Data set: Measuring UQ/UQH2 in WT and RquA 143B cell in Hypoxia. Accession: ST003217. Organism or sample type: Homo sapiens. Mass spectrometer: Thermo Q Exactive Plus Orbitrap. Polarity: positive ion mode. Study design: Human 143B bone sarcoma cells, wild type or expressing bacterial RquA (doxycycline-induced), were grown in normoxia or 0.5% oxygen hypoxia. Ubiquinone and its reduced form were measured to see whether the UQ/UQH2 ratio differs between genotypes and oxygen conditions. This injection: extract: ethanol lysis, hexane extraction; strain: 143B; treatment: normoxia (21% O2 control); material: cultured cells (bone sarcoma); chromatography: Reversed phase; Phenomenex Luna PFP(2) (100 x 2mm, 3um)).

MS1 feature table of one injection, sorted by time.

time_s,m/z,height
236,858.604,7.5e4
236,608.470,1.1e5
236,829.692,9.3e4
236,685.571,3.5e4
236,761.300,4.8e4
236,604.616,4.2e4
237,847.645,4.9e4
237,689.475,5.7e4
237,611.602,3.2e4
237,804.588,8.9e4
237,678.502,7.8e4
237,819.616,6.8e4
237,625.519,3.2e4
237,827.694,1.3e5
237,608.563,3.3e4
237,716.562,1.0e5
237,851.679,8.3e4
237,892.678,6.8e4
237,629.546,6.2e4
237,888.642,3.6e4
238,876.673,5.4e4
238,733.418,3.5e4
238,602.609,3.0e4
238,893.678,4.4e4
238,731.591,1.2e5
238,694.561,4.6e4
238,890.663,6.5e4
238,717.571,5.2e4
238,805.577,3.0e4
239,868.678,1.2e5
239,819.603,7.9e4
239,629.639,3.5e4
239,678.506,7.3e4
239,741.531,7.1e4
239,860.622,4.8e4
239,894.687,3.6e4
239,852.672,1.0e5
239,765.604,5.5e4
239,679.427,3.9e4
239,637.558,3.3e4
239,846.632,8.9e4
240,793.587,1.2e5
240,723.595,5.0e4
240,877.676,3.0e4
240,740.515,1.5e5
240,737.581,1.1e5
240,829.696,9.7e4
240,916.683,3.3e4
240,830.682,5.9e4
240,601.607,4.8e4
240,609.573,4.4e4
240,863.634,1.2e5
240,828.655,9.4e4
240,646.475,5.5e4
240,703.247,5.4e4
240,606.626,6.1e4
240,887.575,3.5e4
240,882.611,1.3e5
241,605.547,6.5e4
241,696.496,5.3e4
241,765.618,4.6e4
241,601.520,1.1e5
241,884.613,4.5e4
241,664.468,4.8e4
241,786.483,4.3e4
241,818.622,1.5e5
241,803.634,1.1e5
241,847.643,5.5e4
241,863.648,1.1e5
241,851.676,9.0e4
241,702.569,1.5e5
241,860.621,4.2e4
241,694.559,4.1e4
241,685.570,4.0e4
242,818.595,1.3e5
242,866.666,1.3e5
242,723.598,4.5e4
242,609.578,4.3e4
242,849.652,1.4e5
242,831.687,4.4e4
242,863.641,1.2e5
242,742.577,7.0e4
242,888.643,4.5e4
242,760.222,3.0e4
242,819.600,8.1e4
242,606.617,7.8e4
242,644.646,3.5e4
242,606.541,3.3e4
242,828.667,9.7e4
242,869.690,5.8e4
242,914.669,3.7e4
242,765.529,8.8e4
243,697.501,6.0e4
243,852.675,1.1e5
243,867.665,6.0e4
243,891.687,3.8e4
243,845.677,4.7e4
243,607.623,3.6e4
243,624.593,3.0e4
243,655.564,4.0e4
243,694.559,3.8e4
243,696.489,1.1e5
243,717.575,6.0e4
243,944.715,3.0e4
243,916.687,3.0e4
243,724.529,3.5e4
244,853.676,6.1e4
244,760.875,5.7e4
244,889.688,3.3e4
244,888.651,4.2e4
244,878.685,3.1e4
244,750.624,1.3e5
244,601.611,8.6e4
244,627.627,6.7e4
244,804.588,1.3e5
244,829.711,5.2e4
244,644.643,3.3e4
245,786.485,4.1e4
245,845.671,3.2e4
245,892.683,7.0e4
245,910.631,6.2e4
245,638.623,4.7e4
245,828.661,7.2e4
245,702.581,6.3e4
245,890.664,5.8e4
245,648.492,5.7e4
245,854.664,3.2e4
246,805.595,6.0e4
246,702.513,7.1e4
246,830.680,3.6e4
246,913.579,3.4e4
246,891.686,3.3e4
246,741.522,3.4e4
246,765.517,1.5e5
246,869.655,7.1e4
246,694.558,3.5e4
247,934.645,1.3e5
247,631.366,5.6e4
247,841.664,6.2e4
247,642.657,1.1e5
247,863.663,1.1e5
247,926.661,4.3e4
247,939.584,3.2e4
247,935.645,7.2e4
247,891.706,4.0e4
247,702.510,5.2e4
247,869.673,4.4e4
247,726.561,4.1e4
247,936.654,3.6e4
247,910.627,3.5e4
247,890.673,4.6e4
248,826.655,9.9e4
248,828.669,5.4e4
248,646.644,4.5e4
248,617.640,1.3e5
248,643.657,5.1e4
248,716.559,5.1e4
248,644.636,4.4e4
248,731.589,3.8e4
248,619.622,3.7e4
248,629.639,9.9e4
248,852.681,6.0e4
248,723.494,6.1e4
248,968.658,9.6e4
248,605.397,4.8e4
248,853.671,3.1e4
248,627.529,7.3e4
248,672.508,6.6e4
248,882.630,4.5e4
248,634.481,3.3e4
248,635.491,3.2e4
249,882.622,5.4e4
249,844.641,3.3e4
249,750.580,1.1e5
249,899.601,6.8e4
249,751.572,6.5e4
249,602.469,5.7e4
249,960.660,4.1e4
249,948.636,3.9e4
249,945.621,1.1e5
249,643.453,3.4e4
249,619.625,3.4e4
249,922.644,6.9e4
250,776.536,5.3e4
250,745.581,1.5e5
250,868.656,5.0e4
250,944.698,1.3e5
250,918.698,4.9e4
250,829.711,3.3e4
250,777.532,4.0e4
250,800.646,1.6e5
250,629.550,1.0e5
250,602.610,7.4e4
250,605.619,7.3e4
250,607.632,5.5e4
250,701.575,5.2e4
250,750.619,5.1e4
250,828.685,4.7e4
250,818.596,4.5e4
250,613.398,4.4e4
250,613.882,3.8e4
250,614.885,3.8e4
250,920.665,8.3e4
250,646.635,5.8e4
250,683.494,4.4e4
251,952.710,6.9e4
251,882.650,5.5e4
251,951.636,3.2e4
251,730.622,1.1e5
251,731.611,4.6e4
251,664.453,6.6e4
251,931.577,4.1e4
251,656.641,3.5e4
251,992.700,3.2e4
252,631.364,8.5e4
252,752.575,1.3e5
252,966.626,5.9e4
252,648.979,3.7e4
252,619.454,3.5e4
252,648.385,3.2e4
252,753.585,5.7e4
252,709.526,4.2e4
252,849.667,3.7e4
252,764.528,9.2e4
252,799.652,5.1e4
252,866.669,3.6e4
253,750.558,4.6e4
253,605.606,4.4e4
253,943.620,8.4e4
253,856.520,5.7e4
253,757.562,3.5e4
253,906.572,3.5e4
253,765.061,3.3e4
253,707.022,4.4e4
253,678.003,3.9e4
253,604.458,3.6e4
253,603.964,7.7e4
253,801.667,5.5e4
253,660.418,1.3e5
253,618.623,1.1e5
253,644.635,5.1e4
253,656.638,3.8e4
253,857.529,3.4e4
253,957.583,1.3e5
253,629.628,9.8e4
253,602.616,6.8e4
253,788.903,5.4e4
253,736.040,4.8e4
253,730.598,4.5e4
253,693.363,4.2e4
253,958.562,4.2e4
254,962.672,1.5e5
254,950.633,8.4e4
254,680.477,6.4e4
254,756.551,5.6e4
254,749.424,5.6e4
254,709.559,5.6e4
254,681.487,4.9e4
254,662.522,4.6e4
254,849.677,3.9e4
254,659.483,3.3e4
254,652.447,3.2e4
254,777.560,3.1e4
254,756.553,5.4e4
254,648.479,4.6e4
254,827.697,3.4e4
254,967.626,8.3e4
254,700.564,5.3e4
254,828.646,4.5e4
254,605.468,4.3e4
254,619.447,3.1e4
254,932.622,7.0e4
254,697.515,5.5e4
254,632.485,1.2e5
254,741.489,1.1e5
254,728.521,4.1e4
255,678.488,4.4e4
255,664.540,4.3e4
255,917.593,1.4e5
255,626.623,1.4e5
255,806.554,6.3e4
255,623.384,5.8e4
255,729.563,3.7e4
255,629.483,3.5e4
255,658.652,1.3e5
255,605.617,9.8e4
255,603.455,9.2e4
255,801.544,3.4e4
256,603.459,1.0e5
256,656.501,3.6e4
256,662.509,6.8e4
256,607.619,4.1e4
256,727.427,6.7e4
256,723.534,5.9e4
256,744.461,3.0e4
256,677.475,1.3e5
256,699.450,5.4e4
256,624.561,3.8e4
256,650.533,3.5e4
256,868.691,2.9e4
256,922.678,1.4e5
256,793.514,1.0e5
256,827.537,9.7e4
256,638.623,8.9e4
256,627.624,5.3e4
256,805.595,5.1e4
256,742.573,4.6e4
256,674.530,4.4e4
256,828.554,4.1e4
256,655.493,3.8e4
256,967.608,3.2e4
256,642.509,3.0e4
256,627.535,1.4e5
256,776.651,1.2e5
256,801.653,1.0e5
256,802.646,5.4e4
256,825.665,5.4e4
256,833.585,4.5e4
256,851.662,3.7e4
256,615.502,3.3e4
256,728.544,3.1e4
256,620.513,3.0e4
257,816.648,1.6e5
257,795.612,6.9e4
257,683.525,5.6e4
257,678.566,5.3e4
257,617.511,4.5e4
257,849.672,3.9e4
257,702.581,3.2e4
257,709.532,3.0e4
257,657.501,5.6e4
257,643.531,4.7e4
257,818.597,4.7e4
257,791.613,4.1e4
257,639.630,4.1e4
257,676.551,3.3e4
257,976.650,3.2e4
257,628.547,1.3e5
257,611.521,6.5e4
257,788.496,5.8e4
257,700.569,5.7e4
257,681.502,4.9e4
257,794.602,1.4e5
257,652.544,4.6e4
257,730.583,4.3e4
257,641.515,3.9e4
257,631.512,9.2e4
257,988.648,4.6e4
257,619.524,3.4e4
257,866.663,3.3e4
257,691.530,7.8e4
257,740.535,7.2e4
257,655.483,3.0e4
257,694.574,3.0e4
257,670.463,1.3e5
257,780.599,9.4e4
258,653.443,4.2e4
258,616.372,3.7e4
258,661.506,1.5e5
258,682.453,1.4e5
258,691.027,1.4e5
258,683.446,5.5e4
258,714.540,4.2e4
258,698.449,7.6e4
258,710.486,5.5e4
258,954.724,1.5e5
258,681.428,6.1e4
258,756.649,1.2e5
258,811.593,1.1e5
258,783.577,9.0e4
258,629.552,8.3e4
258,681.414,6.7e4
258,779.615,6.7e4
258,730.589,5.4e4
258,660.679,4.2e4
258,619.614,3.8e4
258,656.650,3.6e4
258,801.664,3.2e4
259,647.420,1.3e5
259,829.557,6.6e4
259,788.878,5.4e4
259,603.447,4.2e4
259,659.524,3.6e4
259,630.397,3.0e4
259,792.577,5.9e4
259,769.594,5.3e4
259,825.661,4.2e4
259,607.635,4.1e4
259,791.545,3.6e4
259,791.675,1.5e5
259,846.623,1.3e5
259,946.720,8.4e4
259,938.676,6.0e4
259,628.539,3.9e4
259,694.567,3.4e4
259,849.647,3.4e4
259,601.520,7.7e4
259,605.467,7.2e4
259,756.631,6.2e4
259,625.509,5.1e4
